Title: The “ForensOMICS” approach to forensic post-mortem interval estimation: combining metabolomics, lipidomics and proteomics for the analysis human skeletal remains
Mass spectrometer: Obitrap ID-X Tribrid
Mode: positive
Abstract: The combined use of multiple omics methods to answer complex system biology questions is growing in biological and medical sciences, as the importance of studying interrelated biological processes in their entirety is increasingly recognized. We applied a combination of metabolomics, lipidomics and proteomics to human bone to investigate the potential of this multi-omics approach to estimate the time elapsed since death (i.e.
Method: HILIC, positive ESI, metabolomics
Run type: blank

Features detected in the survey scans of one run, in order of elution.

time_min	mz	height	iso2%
8.04	303.883	6.6e4	-
8.04	805.574	3.3e4	-
8.04	521.772	3.1e4	-
8.04	489.816	2.8e4	-
8.04	536.488	2.5e4	-
8.05	597.046	3.1e4	-
8.05	815.077	2.7e4	-
8.07	166.086	2.7e4	-
8.07	370.736	2.6e4	-
8.09	453.210	6.4e4	-
8.09	669.946	4.4e4	-
8.09	304.896	3.5e4	-
8.09	757.998	3.0e4	-
8.09	190.912	2.6e4	-
8.09	232.896	2.4e4	-
8.09	820.513	2.3e4	-
8.10	173.459	1.1e5	-
8.10	691.959	3.7e4	-
8.10	713.972	3.4e4	-
8.11	541.262	4.6e4	-
8.11	625.920	3.4e4	-
8.11	321.131	3.0e4	-
8.11	277.105	2.6e4	-
8.11	313.852	2.5e4	-
8.11	673.340	2.4e4	-
8.12	242.925	7.2e4	-
8.12	497.236	5.8e4	-
8.12	112.895	4.2e4	-
8.12	122.924	3.5e4	-
8.12	735.985	3.0e4	-
8.12	297.878	2.7e4	-
8.12	604.408	2.6e4	-
8.13	409.184	6.7e4	-
8.13	365.158	5.8e4	-
8.13	258.899	4.7e4	-
8.13	647.933	3.4e4	-
8.13	629.314	2.9e4	-
8.13	585.288	2.5e4	-
8.14	179.035	3.4e4	-
8.14	710.448	3.2e4	-
8.14	310.912	2.6e4	-
8.14	149.071	2.6e4	-
8.14	699.956	2.4e4	-
8.16	369.843	2.4e4	-
8.17	626.063	4.0e4	-
8.17	508.994	2.9e4	-
8.17	328.196	2.7e4	-
8.17	651.455	2.7e4	-
8.17	103.955	2.7e4	-
8.18	572.933	2.6e4	-
8.18	729.591	2.3e4	-
8.20	506.392	3.3e4	-
8.20	519.042	3.1e4	-
8.20	183.133	2.9e4	-
8.20	364.342	2.5e4	-
8.20	965.717	2.4e4	-
8.22	583.409	4.0e4	-
8.22	597.750	3.8e4	-
8.22	373.263	2.4e4	-
8.22	525.043	2.4e4	-
8.23	622.440	3.4e4	-
8.23	842.024	3.1e4	-
8.23	585.946	2.9e4	-
8.23	494.319	2.7e4	-
8.23	556.441	2.3e4	-
8.24	718.024	3.5e4	-
8.25	695.510	5.4e4	-
8.25	582.370	4.5e4	-
8.25	739.535	4.1e4	-
8.25	798.501	3.8e4	-
8.25	540.447	3.4e4	-
8.25	511.829	3.4e4	-
8.25	805.573	3.0e4	-
8.25	761.548	3.0e4	-
8.25	636.779	2.9e4	-
8.25	597.046	2.8e4	-
8.25	446.260	2.7e4	-
8.25	624.540	2.7e4	-
8.25	690.996	2.6e4	-
8.25	329.236	2.6e4	-
8.25	789.611	2.6e4	-
8.25	481.262	2.5e4	-
8.26	629.972	3.5e4	-
8.27	524.374	3.5e4	-
8.28	141.983	3.6e4	-
8.28	470.812	2.9e4	-
8.28	815.077	2.6e4	-
8.29	184.985	1.2e5	-
8.29	139.988	8.0e4	-
8.29	186.981	5.7e4	-
8.29	140.995	5.1e4	-
8.29	143.959	4.9e4	-
8.29	427.378	2.5e4	-
8.29	308.888	2.5e4	-
8.29	252.997	2.5e4	-
8.29	598.085	2.4e4	-
8.30	673.496	4.4e4	-
8.30	741.466	3.0e4	-
8.34	144.102	1.3e5	-
8.34	696.011	3.6e4	-
8.34	668.983	2.5e4	-
8.35	464.634	3.2e4	-
8.35	713.009	2.8e4	-
8.35	735.021	2.5e4	-
8.36	625.728	4.5e4	-
8.36	524.708	2.7e4	-
8.38	362.926	2.8e4	-
8.39	169.170	9.1e4	-
8.39	563.932	3.4e4	-
8.39	481.262	3.3e4	-
8.39	494.319	2.8e4	-
8.39	636.415	2.4e4	-
8.40	173.459	8.6e4	-
8.40	594.946	4.6e4	-
8.40	651.985	4.0e4	-
8.41	119.089	7.1e4	-
8.41	762.050	3.0e4	-
8.41	864.038	2.7e4	-
8.42	583.075	3.1e4	-
8.43	866.097	2.7e4	-
8.44	512.415	2.8e4	-
8.44	417.289	2.8e4	-
8.44	627.101	2.6e4	-
8.44	612.426	2.5e4	-
8.45	754.474	2.4e4	-
8.46	170.125	4.5e4	-
8.46	783.561	2.6e4	-
8.48	626.063	3.1e4	-
8.49	269.211	2.4e4	-
8.51	740.037	2.7e4	-
8.51	921.691	2.4e4	-
8.51	548.774	2.3e4	-
8.52	173.460	1.5e5	-
8.52	880.613	3.6e4	-
8.52	776.486	3.0e4	-
8.52	822.574	2.7e4	-
8.54	572.933	2.5e4	-
8.54	420.885	2.3e4	-
8.56	162.112	1.3e5	-
8.56	555.855	3.1e4	-
8.56	646.970	2.3e4	-
8.57	842.025	3.6e4	-
8.57	593.088	3.2e4	-
8.57	582.371	3.2e4	-
8.57	585.945	2.6e4	-
8.57	308.889	2.6e4	-
8.57	762.050	2.6e4	-
8.57	612.761	2.5e4	-
8.58	480.786	3.4e4	-
8.58	784.489	3.0e4	-
8.58	521.772	2.9e4	-
8.58	877.664	2.6e4	-
8.58	355.835	2.5e4	-
8.59	622.395	4.2e4	-
8.59	885.548	2.9e4	-
8.59	651.120	2.9e4	-
8.59	666.469	2.8e4	-
8.59	303.892	2.6e4	-
8.59	254.159	2.5e4	-
8.59	285.881	2.3e4	-
8.60	568.734	3.6e4	-
8.60	597.751	2.8e4	-
8.60	382.280	2.6e4	-
8.62	607.763	2.4e4	-
8.64	464.299	3.6e4	-
8.64	865.595	3.1e4	-
8.65	651.455	2.9e4	-
8.65	541.418	2.7e4	-
8.65	534.387	2.6e4	-
8.65	614.483	2.4e4	-
8.67	141.138	4.1e4	-
8.67	822.572	2.6e4	-
8.68	117.138	2.0e5	-
8.68	626.062	3.1e4	-
8.68	284.910	2.5e4	-
8.69	622.440	2.7e4	-
8.70	536.403	2.7e4	-
8.70	636.445	2.5e4	-
8.70	612.426	2.3e4	-
8.71	637.114	2.4e4	-
8.72	538.345	3.2e4	-
8.72	511.828	3.1e4	-
8.72	886.051	2.8e4	-
8.72	665.796	2.4e4	-
8.73	622.395	2.8e4	-
8.74	524.708	3.6e4	-
8.74	494.319	2.8e4	-
8.74	592.390	2.7e4	-
8.74	523.670	2.4e4	-
8.76	138.055	2.4e4	-
8.76	514.390	2.4e4	-
8.76	863.535	2.4e4	-
8.77	754.474	3.6e4	-
8.78	524.374	3.3e4	-
8.78	607.763	3.1e4	-
8.78	402.234	2.6e4	-
8.78	666.469	2.4e4	-
8.79	866.097	2.5e4	-
8.80	639.945	2.7e4	-
8.81	683.971	2.5e4	-
8.83	661.958	2.3e4	-
8.84	323.892	2.7e4	-
8.84	534.387	2.5e4	-
8.85	421.856	5.5e4	-
8.85	184.889	3.0e4	-
8.85	303.892	2.5e4	-
8.87	353.869	4.6e4	-
8.87	568.734	2.5e4	-
8.90	222.112	4.6e4	-
8.91	216.922	1.5e5	-
8.91	420.885	1.2e5	-
8.91	173.459	8.3e4	-
8.91	218.919	5.8e4	-
8.91	626.844	3.9e4	-
8.91	636.446	2.7e4	-
8.92	488.872	1.1e5	-
8.92	422.882	3.9e4	-
8.92	557.830	3.0e4	-
8.92	388.851	2.6e4	-
8.92	157.049	2.3e4	-
8.92	553.853	9.4e4	-
8.92	624.847	8.2e4	-
8.92	560.871	3.3e4	-
8.92	762.819	2.6e4	-
8.92	447.293	2.5e4	-
8.92	444.865	2.5e4	-
8.94	294.939	1.4e5	-
8.94	974.811	9.8e4	-
8.94	217.105	9.8e4	-
8.94	556.859	9.2e4	-
8.94	692.834	8.2e4	-
8.94	760.821	7.5e4	-
8.94	305.157	7.4e4	-
8.94	261.131	7.2e4	-
8.94	393.210	7.0e4	-
8.94	828.808	5.7e4	-
8.94	492.884	5.2e4	-
8.94	804.843	4.1e4	-
8.94	490.869	4.0e4	-
8.94	540.889	3.9e4	-
8.94	525.288	3.7e4	-
8.94	694.832	3.2e4	-
8.94	663.829	3.1e4	-
8.94	628.858	3.0e4	-
8.94	727.998	2.8e4	-
8.94	354.895	2.8e4	-
8.94	320.863	2.4e4	-
8.94	838.837	1.8e5	-
8.94	906.824	1.3e5	-
8.94	608.876	8.6e4	-
8.94	349.183	7.1e4	-
8.94	437.236	5.3e4	-
8.94	964.782	3.5e4	-
8.94	646.831	3.0e4	-
8.94	558.857	2.7e4	-
8.95	167.079	6.7e4	-
8.95	203.223	6.3e4	-
8.95	825.802	3.9e4	-
8.95	173.078	3.5e4	-
8.95	185.130	2.7e4	-
8.96	621.841	9.9e4	-
8.96	352.897	7.7e4	-
8.96	431.917	6.1e4	-
8.96	896.795	5.2e4	-
8.96	689.828	4.2e4	-
8.96	757.815	4.0e4	-
8.96	300.895	2.6e4	-
8.96	464.300	2.5e4	-
8.96	731.817	2.4e4	-
8.96	595.919	2.3e4	-
8.97	349.892	1.3e5	-
8.97	417.879	1.2e5	-
8.97	442.870	5.9e4	-
8.97	485.867	4.3e4	-
8.97	527.855	3.7e4	-
8.97	489.844	3.5e4	-
8.97	510.857	3.1e4	-
8.97	252.876	2.8e4	-
8.97	578.844	2.6e4	-
8.98	281.904	2.1e5	-
8.98	534.806	3.7e4	-
8.98	374.883	2.9e4	-
8.98	595.842	2.8e4	-
8.99	481.262	4.7e4	-
8.99	569.314	2.4e4	-
8.99	519.042	2.4e4	-
9.01	470.796	2.6e4	-
9.02	629.470	3.6e4	-
9.02	583.075	3.3e4	-
9.02	143.959	3.1e4	-
9.02	536.403	2.8e4	-
9.02	132.102	2.6e4	-
9.02	924.139	2.5e4	-
9.02	739.536	2.4e4	-
9.02	696.011	2.4e4	-
9.02	141.983	2.3e4	-
9.03	206.136	2.5e4	-
9.05	184.985	7.5e4	-
9.05	139.988	4.6e4	-
9.05	186.981	2.8e4	-
9.06	583.409	3.1e4	-
9.06	303.892	2.9e4	-
9.06	523.669	2.5e4	-
9.06	512.415	2.3e4	-
9.06	622.441	2.3e4	-
9.06	285.881	2.3e4	-
9.09	524.708	2.5e4	-
9.09	554.059	2.4e4	-
9.12	464.299	2.8e4	-
9.14	578.413	3.8e4	-
9.14	577.867	3.1e4	-
9.15	162.112	3.9e4	-
9.15	116.070	3.0e4	-
9.15	548.773	2.7e4	-
9.15	880.614	2.4e4	-
9.15	863.536	2.4e4	-
9.16	140.995	3.0e4	-
9.16	923.637	2.7e4	-
9.17	173.459	6.1e4	-
9.19	568.400	2.8e4	-
9.19	364.342	2.4e4	-
9.25	611.387	2.4e4	-
9.28	199.128	5.1e4	-
9.28	709.515	2.8e4	-
9.30	308.889	3.4e4	-
9.32	161.969	2.4e4	-
9.33	116.107	3.8e4	-
9.33	184.144	2.7e4	-
9.35	100.112	3.1e4	-
9.35	800.560	2.7e4	-
9.35	651.121	2.6e4	-
9.37	129.102	5.1e4	-
9.37	666.422	2.7e4	-
9.40	306.894	8.2e4	-
9.40	255.905	2.8e4	-
9.40	521.815	2.7e4	-
9.40	639.945	2.7e4	-
9.41	111.091	1.3e5	-
9.41	139.123	1.2e5	-
9.41	145.170	3.3e4	-
9.41	320.863	3.0e4	-
9.41	776.485	2.9e4	-
9.42	182.190	2.7e4	-
9.43	534.387	4.4e4	-
9.43	727.024	4.2e4	-
9.43	596.377	4.1e4	-
9.43	563.430	2.4e4	-
9.43	865.596	2.4e4	-
9.44	611.388	2.4e4	-
9.46	197.628	4.7e4	-
9.46	524.374	3.2e4	-
9.46	688.435	2.8e4	-
9.47	242.925	3.5e4	-
9.48	625.728	2.5e4	-
9.49	566.888	1.8e5	-
9.49	294.939	1.2e5	-
9.49	424.897	1.0e5	-
9.49	702.863	9.5e4	-
9.49	488.872	8.0e4	-
9.49	770.850	7.1e4	-
9.49	624.847	6.7e4	-
9.49	556.859	6.3e4	-
9.49	352.898	6.2e4	-
9.49	838.837	6.1e4	-
9.49	232.908	3.2e4	-
9.49	431.917	3.1e4	-
9.49	828.808	2.9e4	-
9.49	447.904	2.3e4	-
9.50	540.889	3.6e4	-
9.50	578.413	2.7e4	-
9.51	621.841	3.8e4	-
9.51	173.078	2.7e4	-
9.51	485.867	2.4e4	-
9.52	173.458	6.9e4	-
9.52	510.856	2.7e4	-
9.53	167.154	6.9e4	-
9.53	349.183	5.9e4	-
9.53	442.870	5.8e4	-
9.53	167.079	4.8e4	-
9.53	567.696	2.6e4	-
9.53	538.345	2.6e4	-
9.53	388.851	2.4e4	-
9.55	393.210	4.8e4	-
9.56	236.149	1.2e5	-
9.56	634.875	8.4e4	-
9.56	842.024	2.5e4	-
9.57	198.120	4.4e4	-
9.57	481.262	3.4e4	-
9.57	560.871	3.2e4	-
9.57	568.734	2.8e4	-
9.58	585.444	2.4e4	-
9.59	420.885	9.1e4	-
9.59	608.876	4.9e4	-
9.59	422.882	3.3e4	-
9.59	906.824	2.8e4	-
9.59	519.042	2.4e4	-
9.60	492.884	7.5e4	-
9.60	760.821	3.5e4	-
9.60	227.955	3.3e4	-
9.60	252.876	2.9e4	-
